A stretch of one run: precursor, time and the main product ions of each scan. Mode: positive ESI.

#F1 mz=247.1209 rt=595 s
strong (>30%): 245.1004
medium (5-30%): 77.0202 107.9660 132.9828 133.0654 134.1260 136.1133 137.9586 138.9891 158.1242 159.2072 162.9990 164.9948 177.1261 179.0764 181.0815 185.1293 194.1405 198.1517 208.1450 212.1467 217.1153 218.2341 229.1491 230.1022 245.1320 245.2110 245.2708

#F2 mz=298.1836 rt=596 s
strong (>30%): 109.1022 133.1044 148.0413 159.9589 172.1680 180.8057 184.8911 186.8910 189.1644 243.2147 251.0050 251.2005 252.8689 257.2525 258.2588 265.0420 275.2546 278.9820

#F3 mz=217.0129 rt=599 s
strong (>30%): 143.0948 149.1307 159.9841 204.0078 215.1231 215.1490

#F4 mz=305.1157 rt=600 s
strong (>30%): 212.2334 245.0181 245.1334 281.0533 284.2220 303.1393 305.1178

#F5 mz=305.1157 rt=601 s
strong (>30%): 95.0213 149.0236 158.9635 177.8391 200.8446 202.0282 225.1802 236.9819 238.9157 239.8800 262.2464 263.1593 270.9358 281.8914 282.7509 290.2804 293.1631 302.1215 302.7411 303.1099 303.1423 303.3543

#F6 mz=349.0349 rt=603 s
strong (>30%): 160.9804 165.1331 261.1395 270.9136 305.2495 307.1595 347.1896 347.2583

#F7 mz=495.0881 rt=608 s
strong (>30%): 108.0818 226.9524 362.9303 413.2657 415.2725 493.2705 493.3174
medium (5-30%): 129.9885 158.9637 190.0332 207.8723 229.2003 242.2814 270.3042 299.2332 319.2187 394.3560 414.2612 415.3144 453.7910 475.2417 475.3983 492.2350 492.2866 492.5456 493.2198 493.5712

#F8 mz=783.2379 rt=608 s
strong (>30%): 393.2973 413.2656
medium (5-30%): 152.0837 226.9509 301.1366 394.3015 397.3219 414.2696 430.9149 779.4636
weak (<5%): 105.0697 133.0861 143.0043 222.9193 224.1840 242.9200 243.9386 249.0758 289.1154 314.2032 319.1476 337.1039 389.2267 393.2374 393.3764 481.8121 526.9698 583.8770

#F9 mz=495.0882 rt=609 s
strong (>30%): 226.9498 288.9330 413.2588 414.2672
medium (5-30%): 54.9132 108.0775 121.1028 158.9621 171.0103 237.1105 245.0928 264.1707 294.9344 317.1094 330.1851 336.8147 358.1529 415.2733 416.2847 430.9119 451.2584 457.1162 463.7743 483.3591 491.7585 492.2784 493.2440 493.3691

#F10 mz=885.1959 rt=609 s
strong (>30%): 413.2650 495.2991 496.3018
medium (5-30%): 226.9505 301.1371 413.3428 414.2753 415.2591 430.9079 494.5639 495.5713 815.4989 883.5533
weak (<5%): 135.0008 167.0356 239.1406 270.9881 295.1873 327.1902 331.1587 350.9425 363.9314 497.3027 498.2891 548.8110 615.4809 744.8426 822.7907

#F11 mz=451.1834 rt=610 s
strong (>30%): 413.2653
medium (5-30%): 124.1221 158.9610 189.1724 301.1456 337.8566 393.2101 405.8888 409.8279 414.2723 419.2453 449.2013 449.2805 449.3216 451.1866
weak (<5%): 180.9768 189.0109 239.1530 257.0604 300.1527 305.1456 403.1947 406.0011 408.7810 448.1142 448.2687 449.1048 449.3664

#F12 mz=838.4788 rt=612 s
strong (>30%): 226.9519
medium (5-30%): 158.9636 200.0334 231.1420 238.9072 265.9827 291.9142 294.9349 301.2163 321.0528 362.9275 387.2504 401.9415 413.2615 430.9188 432.8520 455.8796 472.1062 507.1303 566.8929 634.8744 635.3917 678.7827 702.8596 703.8881 771.4886 772.4943 788.9949

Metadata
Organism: Cyanobacteria
Acquired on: maXis
Preparation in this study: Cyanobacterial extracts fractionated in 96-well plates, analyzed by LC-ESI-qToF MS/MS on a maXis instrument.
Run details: method: LC-ESI-qToF MS/MS, maXis
Title: Cyanobacteria
